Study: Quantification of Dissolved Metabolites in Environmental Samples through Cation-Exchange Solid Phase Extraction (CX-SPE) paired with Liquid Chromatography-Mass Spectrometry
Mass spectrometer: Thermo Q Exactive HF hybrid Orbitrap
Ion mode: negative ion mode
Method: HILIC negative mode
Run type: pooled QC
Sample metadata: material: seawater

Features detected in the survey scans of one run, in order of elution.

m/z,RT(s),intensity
271.096,1285,4.6e4
259.096,1285,4.4e4
253.085,1285,4.4e4
174.031,1285,4.3e4
212.018,1285,4.2e4
120.032,1285,4.1e4
141.020,1285,4.0e4
248.080,1285,3.8e4
352.863,1285,3.5e4
221.104,1285,3.3e4
198.079,1286,1.9e5
205.073,1286,1.4e5
135.067,1286,1.0e5
149.035,1286,9.0e4
115.029,1286,8.9e4
155.036,1286,7.3e4
244.084,1286,6.2e4
151.070,1286,5.4e4
506.834,1286,5.4e4
61.036,1286,5.2e4
165.078,1287,1.3e5
137.054,1287,7.7e4
227.069,1287,3.4e4
179.094,1287,3.3e4
114.019,1288,2.2e5
112.040,1288,1.1e5
440.862,1288,9.6e4
153.030,1288,8.2e4
141.066,1288,7.5e4
219.089,1288,6.5e4
347.887,1288,4.8e4
365.870,1288,3.4e4
166.062,1289,2.4e5
147.019,1289,8.8e4
61.027,1289,4.7e4
178.934,1289,4.7e4
101.023,1290,2.5e5
92.050,1290,1.3e5
129.030,1290,1.0e5
84.027,1290,9.8e4
168.041,1290,8.5e4
99.044,1290,5.2e4
227.243,1290,4.4e4
